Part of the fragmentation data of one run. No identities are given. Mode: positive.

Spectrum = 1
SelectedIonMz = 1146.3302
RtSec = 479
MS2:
* 1146.331 / 100
* 1111.295 / 24
* 371.102 / 23
* 355.071 / 21
* 429.090 / 20
* 445.122 / 18
* 503.109 / 8
* 341.018 / 6
* 281.052 / 6
* 519.141 / 4
END

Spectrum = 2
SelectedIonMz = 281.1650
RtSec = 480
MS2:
* 151.029 / 100
* 150.027 / 79
* 149.022 / 59
* 281.163 / 29
* 207.091 / 19
* 206.092 / 9
* 121.029 / 5
* 122.034 / 4
* 123.032 / 4
* 205.089 / 3
END

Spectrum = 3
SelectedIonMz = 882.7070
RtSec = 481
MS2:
* 824.655 / 100
* 882.694 / 59
* 184.075 / 7
* 823.637 / 3
* 824.519 / 2
END

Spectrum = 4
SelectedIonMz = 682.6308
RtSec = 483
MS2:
* 665.458 / 100
* 609.394 / 19
* 553.335 / 15
* 497.268 / 8
* 608.397 / 5
* 552.330 / 5
* 496.262 / 3
* 496.281 / 3
* 369.357 / 2
END

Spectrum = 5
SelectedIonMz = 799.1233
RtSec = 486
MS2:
* 780.674 / 100
* 618.616 / 46
* 264.268 / 24
* 781.679 / 13
* 600.610 / 8
* 799.117 / 6
* 282.275 / 4
* 636.641 / 4
* 184.073 / 3
* 619.620 / 3
END

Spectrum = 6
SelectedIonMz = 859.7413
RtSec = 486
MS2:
* 801.686 / 100
* 859.732 / 28
* 184.073 / 13
END

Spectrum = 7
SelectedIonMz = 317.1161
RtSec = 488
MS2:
* 317.119 / 100
* 256.960 / 8
* 264.241 / 3
* 98.976 / 3
END

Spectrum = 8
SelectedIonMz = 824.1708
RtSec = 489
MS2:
* 764.596 / 100
* 640.602 / 71
* 765.592 / 58
* 641.608 / 22
* 824.172 / 15
* 184.073 / 3
* 600.616 / 2
* 146.982 / 2
END

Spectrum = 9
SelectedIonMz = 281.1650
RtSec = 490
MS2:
* 151.028 / 100
* 150.026 / 91
* 149.023 / 62
* 281.168 / 36
* 207.090 / 21
* 206.087 / 11
* 205.085 / 5
* 123.033 / 3
* 122.033 / 3
* 93.036 / 2
END

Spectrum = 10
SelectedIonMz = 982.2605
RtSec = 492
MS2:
* 982.262 / 100
* 371.102 / 20
* 355.070 / 16
* 445.121 / 15
* 429.089 / 9
* 341.019 / 5
* 281.052 / 4
* 519.139 / 3
* 503.109 / 2
* 297.082 / 2
END

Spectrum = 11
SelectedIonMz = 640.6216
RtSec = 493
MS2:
* 640.620 / 100
* 622.612 / 30
* 605.541 / 17
* 318.300 / 4
* 604.604 / 3
* 264.266 / 2
* 300.299 / 2
* 282.275 / 2
* 339.281 / 2
* 604.584 / 2
END

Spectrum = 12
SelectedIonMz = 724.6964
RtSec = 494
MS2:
* 664.459 / 100
* 724.688 / 77
* 608.413 / 13
* 552.333 / 9
* 707.642 / 8
* 607.390 / 8
* 59.063 / 6
* 608.382 / 5
* 663.469 / 5
* 663.444 / 5
END

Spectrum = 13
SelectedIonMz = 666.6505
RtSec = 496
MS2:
* 666.643 / 100
* 631.565 / 36
* 648.628 / 13
* 369.343 / 9
* 311.296 / 4
* 59.062 / 4
* 337.273 / 4
* 649.598 / 3
* 610.412 / 2
* 554.331 / 2
END

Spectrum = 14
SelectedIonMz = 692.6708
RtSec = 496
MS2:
* 692.667 / 100
* 414.271 / 63
* 413.267 / 41
* 301.143 / 18
* 302.147 / 14
* 59.062 / 7
* 674.647 / 5
* 657.566 / 4
* 675.657 / 4
* 616.599 / 3
END

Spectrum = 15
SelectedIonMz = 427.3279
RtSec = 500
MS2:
* 427.326 / 100
* 162.945 / 13
* 418.330 / 10
* 222.014 / 7
* 185.116 / 6
* 264.267 / 6
* 418.311 / 4
* 297.254 / 3
* 383.190 / 2
* 240.026 / 2
END

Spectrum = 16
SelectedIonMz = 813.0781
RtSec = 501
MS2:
* 794.691 / 100
* 632.638 / 44
* 264.269 / 25
* 614.619 / 14
* 650.647 / 7
* 282.279 / 2
* 616.637 / 2
* 602.629 / 2
* 795.705 / 2
END

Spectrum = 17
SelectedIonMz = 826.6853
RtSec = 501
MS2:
* 826.674 / 100
* 815.702 / 40
* 184.073 / 15
* 778.613 / 10
* 654.620 / 4
* 643.616 / 1
* 767.628 / 1
* 767.594 / 1
* 797.147 / 1
* 768.613 / 1
END

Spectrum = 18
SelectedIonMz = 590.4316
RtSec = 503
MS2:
* 590.427 / 100
* 573.403 / 14
* 572.578 / 12
* 573.381 / 8
* 573.450 / 4
* 209.115 / 3
* 291.229 / 3
* 247.207 / 3
* 379.290 / 3
* 447.256 / 2
END

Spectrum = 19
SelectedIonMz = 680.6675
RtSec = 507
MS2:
* 663.456 / 100
* 680.668 / 84
* 607.392 / 29
* 551.329 / 18
* 495.267 / 15
* 59.063 / 11
* 383.317 / 6
* 381.301 / 5
* 604.605 / 4
* 575.506 / 3
END

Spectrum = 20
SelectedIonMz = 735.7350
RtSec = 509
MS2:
* 735.733 / 100
* 88.113 / 18
* 630.610 / 6
* 630.634 / 4
* 184.073 / 4
* 648.644 / 4
* 648.620 / 3
* 718.710 / 2
* 339.293 / 2
* 733.408 / 2
END

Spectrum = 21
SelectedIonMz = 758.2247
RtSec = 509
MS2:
* 758.221 / 100
* 281.051 / 30
* 503.108 / 28
* 429.089 / 20
* 341.018 / 15
* 355.070 / 12
* 415.037 / 11
* 221.084 / 7
* 147.065 / 4
* 207.031 / 3
END

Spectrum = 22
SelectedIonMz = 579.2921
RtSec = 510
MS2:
* 301.142 / 100
* 579.295 / 18
END

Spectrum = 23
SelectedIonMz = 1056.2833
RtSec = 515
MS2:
* 1056.278 / 100
* 371.102 / 16
* 355.069 / 11
* 445.119 / 11
* 429.087 / 8
* 341.016 / 3
* 281.051 / 3
* 519.138 / 3
* 503.105 / 2
* 267.000 / 1
END

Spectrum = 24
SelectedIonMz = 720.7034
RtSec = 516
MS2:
* 579.531 / 100
* 369.352 / 19
* 59.062 / 16
* 184.069 / 9
* 703.563 / 5
* 703.616 / 5
* 703.530 / 5
* 685.413 / 5
* 661.557 / 5
* 653.595 / 5
END

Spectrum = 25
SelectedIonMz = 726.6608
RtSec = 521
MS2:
* 685.440 / 100
* 88.113 / 42
* 658.609 / 31
* 371.354 / 26
* 335.136 / 21
* 523.476 / 18
* 685.575 / 16
* 709.589 / 16
* 369.356 / 14
* 667.490 / 13
END

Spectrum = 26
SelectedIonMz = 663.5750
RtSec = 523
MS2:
* 607.392 / 100
* 551.328 / 82
* 495.266 / 76
* 663.565 / 34
* 439.204 / 17
* 645.640 / 16
* 369.353 / 8
* 383.143 / 6
* 645.562 / 4
* 627.628 / 3
END

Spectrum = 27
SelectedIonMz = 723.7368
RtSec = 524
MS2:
* 663.455 / 100
* 723.730 / 51
* 370.355 / 40
* 369.352 / 33
* 607.394 / 24
* 706.503 / 21
* 551.327 / 12
* 88.112 / 8
* 59.062 / 8
* 495.262 / 7
END

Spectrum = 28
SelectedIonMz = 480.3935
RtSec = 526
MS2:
* 480.400 / 100
* 88.113 / 48
* 89.116 / 25
* 167.996 / 8
* 463.381 / 5
* 90.124 / 4
END

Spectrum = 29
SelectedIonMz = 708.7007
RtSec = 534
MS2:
* 708.697 / 100
* 59.062 / 14
* 411.346 / 12
* 435.347 / 11
* 575.504 / 10
* 632.634 / 5
* 409.334 / 4
* 603.537 / 2
* 650.644 / 2
* 463.382 / 1
END

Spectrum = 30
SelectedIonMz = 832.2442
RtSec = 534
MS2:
* 832.242 / 100
* 355.070 / 41
* 281.051 / 15
* 429.089 / 10
* 503.109 / 9
* 221.084 / 9
* 415.038 / 6
* 341.019 / 6
* 577.128 / 5
* 266.999 / 3
END

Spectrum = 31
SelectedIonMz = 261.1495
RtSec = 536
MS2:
* 98.974 / 100
* 160.032 / 28
* 158.994 / 28
* 140.000 / 27
* 99.983 / 23
END

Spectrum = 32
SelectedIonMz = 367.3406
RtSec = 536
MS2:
* 88.113 / 100
* 89.116 / 35
* 367.338 / 26
* 322.316 / 6
* 280.092 / 3
END

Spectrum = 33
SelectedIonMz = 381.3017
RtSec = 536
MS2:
* 102.126 / 100
* 103.131 / 34
* 363.304 / 6
* 150.026 / 4
* 149.022 / 3
* 293.135 / 2
* 88.112 / 2
END

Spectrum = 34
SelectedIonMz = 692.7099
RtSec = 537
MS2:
* 692.704 / 100
* 414.273 / 89
* 413.270 / 63
* 301.140 / 32
* 302.145 / 19
* 59.063 / 9
* 674.672 / 6
* 657.580 / 5
* 675.584 / 3
* 657.647 / 3
END

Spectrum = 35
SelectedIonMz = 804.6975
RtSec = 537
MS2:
* 804.687 / 100
* 413.267 / 11
* 414.270 / 10
* 184.073 / 9
* 573.486 / 4
* 601.523 / 4
* 745.477 / 2
* 575.513 / 2
* 88.112 / 2
* 621.495 / 2
END

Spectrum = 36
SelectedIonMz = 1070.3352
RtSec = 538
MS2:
* 1070.334 / 100
* 663.461 / 21
* 371.104 / 15
* 355.073 / 10
* 429.091 / 9
* 445.130 / 6
* 680.482 / 5
* 341.018 / 5
* 503.103 / 4
* 1010.192 / 4
END

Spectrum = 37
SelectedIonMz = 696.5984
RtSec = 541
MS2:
* 696.604 / 100
* 369.351 / 41
* 581.541 / 15
* 678.673 / 10
* 370.354 / 6
* 311.219 / 5
* 661.618 / 4
* 293.208 / 4
* 397.332 / 4
* 423.346 / 3
END

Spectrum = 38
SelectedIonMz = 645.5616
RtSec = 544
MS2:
* 369.352 / 100
* 645.562 / 100
* 277.211 / 10
* 367.331 / 8
* 367.353 / 6
* 161.128 / 4
* 135.117 / 3
* 233.222 / 3
* 243.210 / 2
* 247.245 / 2
END

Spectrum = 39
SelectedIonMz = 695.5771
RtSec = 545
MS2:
* 695.578 / 100
* 580.535 / 55
* 369.349 / 39
* 327.234 / 5
* 147.116 / 2
* 161.132 / 1
* 175.149 / 1
* 367.336 / 1
* 135.119 / 1
* 579.552 / 1
END

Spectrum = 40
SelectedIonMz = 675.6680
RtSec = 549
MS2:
* 640.629 / 100
* 360.352 / 24
* 675.667 / 11
* 658.642 / 4
END

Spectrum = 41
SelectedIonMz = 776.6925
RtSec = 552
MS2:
* 640.630 / 100
* 577.521 / 62
* 88.112 / 48
* 503.384 / 16
* 675.663 / 14
* 716.576 / 13
* 758.726 / 11
* 369.352 / 9
* 680.620 / 9
* 360.347 / 9
END

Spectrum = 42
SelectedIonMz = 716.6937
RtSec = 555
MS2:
* 716.691 / 100
* 59.062 / 11
* 699.598 / 4
* 699.623 / 3
* 575.514 / 2
* 609.263 / 1
* 698.567 / 1
* 714.421 / 1
* 667.646 / 1
* 165.088 / 1
END

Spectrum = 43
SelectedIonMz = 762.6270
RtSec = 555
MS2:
* 465.394 / 100
* 680.622 / 65
* 601.517 / 54
* 463.378 / 52
* 491.409 / 41
* 573.489 / 39
* 545.456 / 35
* 519.441 / 25
* 745.635 / 18
* 517.425 / 17
END

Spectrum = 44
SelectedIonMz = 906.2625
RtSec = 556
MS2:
* 906.261 / 100
* 429.090 / 36
* 355.070 / 25
* 341.019 / 9
* 281.051 / 9
* 221.084 / 8
* 503.110 / 4
* 889.234 / 4
* 295.103 / 4
* 415.037 / 3
END

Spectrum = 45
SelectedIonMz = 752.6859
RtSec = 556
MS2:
* 752.687 / 100
* 88.113 / 32
* 711.403 / 5
* 750.308 / 4
* 717.747 / 3
* 89.114 / 3
* 703.706 / 3
* 735.700 / 2
* 685.677 / 1
* 88.078 / 1
END

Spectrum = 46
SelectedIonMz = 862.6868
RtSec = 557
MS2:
* 589.484 / 100
* 563.467 / 81
* 575.503 / 76
* 565.485 / 62
* 845.725 / 60
* 577.523 / 39
* 591.500 / 30
* 549.489 / 22
* 543.437 / 14
* 603.538 / 11
END

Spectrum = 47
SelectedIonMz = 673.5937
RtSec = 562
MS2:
* 673.595 / 100
* 369.353 / 84
* 367.338 / 11
* 305.249 / 7
* 147.118 / 3
* 161.131 / 2
* 287.276 / 2
* 671.460 / 2
END

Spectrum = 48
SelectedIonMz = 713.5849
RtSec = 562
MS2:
* 496.448 / 100
* 468.414 / 70
* 440.384 / 44
* 495.444 / 44
* 467.410 / 34
* 439.375 / 29
* 524.477 / 14
* 345.240 / 12
* 523.478 / 4
* 327.230 / 2
END

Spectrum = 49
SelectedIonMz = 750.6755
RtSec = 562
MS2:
* 750.671 / 100
* 88.113 / 21
* 453.393 / 12
* 477.398 / 6
* 575.507 / 6
* 491.410 / 5
* 561.487 / 5
* 451.380 / 3
* 505.426 / 2
* 479.409 / 2
END

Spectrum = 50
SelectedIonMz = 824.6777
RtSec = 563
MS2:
* 824.668 / 100
* 601.520 / 40
* 806.742 / 27
* 527.416 / 14
* 525.395 / 13
* 551.501 / 6
* 623.512 / 5
* 184.074 / 3
* 264.270 / 3
* 822.035 / 3
END

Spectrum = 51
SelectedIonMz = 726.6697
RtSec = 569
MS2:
* 726.664 / 100
* 509.458 / 21
* 481.427 / 20
* 467.413 / 16
* 453.394 / 13
* 537.489 / 7
* 495.446 / 6
* 685.449 / 4
* 439.382 / 3
* 666.462 / 2
END

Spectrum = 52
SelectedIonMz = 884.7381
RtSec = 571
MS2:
* 884.744 / 100
* 575.506 / 43
* 573.490 / 24
* 867.707 / 14
* 625.520 / 3
* 601.519 / 3
* 849.697 / 2
* 599.507 / 2
* 611.467 / 1
* 587.469 / 1
END

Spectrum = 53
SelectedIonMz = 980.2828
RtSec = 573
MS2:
* 980.281 / 100
* 429.090 / 24
* 503.109 / 22
* 355.071 / 16
* 281.052 / 14
* 221.085 / 7
* 341.019 / 7
* 963.255 / 5
* 415.039 / 4
* 295.104 / 3
END

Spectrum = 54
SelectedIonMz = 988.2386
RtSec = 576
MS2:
* 988.247 / 100
* 907.529 / 10
* 905.565 / 3
* 893.493 / 3
* 433.084 / 2
* 821.688 / 2
* 845.650 / 2
* 283.062 / 2
* 893.522 / 2
* 345.012 / 1
END

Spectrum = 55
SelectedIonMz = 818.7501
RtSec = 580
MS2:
* 521.450 / 100
* 601.511 / 93
* 801.691 / 89
* 520.446 / 87
* 519.438 / 59
* 600.504 / 55
* 523.462 / 54
* 522.462 / 52
* 573.482 / 26
* 518.430 / 25
END

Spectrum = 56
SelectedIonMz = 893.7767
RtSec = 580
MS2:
* 876.718 / 100
* 598.492 / 99
* 596.478 / 61
* 597.487 / 53
* 600.510 / 35
* 595.472 / 31
* 620.532 / 28
* 574.490 / 22
* 594.514 / 21
* 578.521 / 18
END

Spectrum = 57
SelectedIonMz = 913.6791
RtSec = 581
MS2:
* 913.678 / 100
* 602.521 / 28
* 601.520 / 14
* 896.742 / 12
* 600.509 / 6
* 88.113 / 4
* 599.502 / 3
* 616.502 / 1
* 604.537 / 1
* 878.735 / 1
END

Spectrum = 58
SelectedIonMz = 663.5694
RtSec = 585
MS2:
* 607.396 / 100
* 369.350 / 91
* 495.265 / 86
* 551.331 / 83
* 663.573 / 24
* 439.209 / 21
* 295.229 / 13
* 277.215 / 7
* 383.147 / 4
* 243.213 / 3
END

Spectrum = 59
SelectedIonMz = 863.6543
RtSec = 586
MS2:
* 863.662 / 100
* 604.540 / 12
* 576.513 / 9
* 603.538 / 5
* 88.112 / 4
* 575.505 / 3
* 846.732 / 2
* 550.493 / 1
* 564.468 / 1
* 549.485 / 1
END

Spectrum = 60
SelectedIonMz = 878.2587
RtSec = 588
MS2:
* 878.261 / 100
* 371.104 / 76
* 355.070 / 63
* 873.697 / 56
* 445.116 / 36
* 341.014 / 34
* 429.088 / 34
* 281.050 / 30
* 297.081 / 15
* 598.481 / 15
END

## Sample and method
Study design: Tibialis anterior muscle from wild type mice and mdx/mTR mice, a model of muscular dystrophy, was profiled by metabolomics and shotgun lipidomics. The two genotype groups (6 mice each) are compared.
Method: positive mode
Run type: pooled QC
Study: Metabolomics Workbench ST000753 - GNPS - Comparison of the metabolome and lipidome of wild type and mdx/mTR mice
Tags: Metabolomics Workbench, ST000753, MS analysis
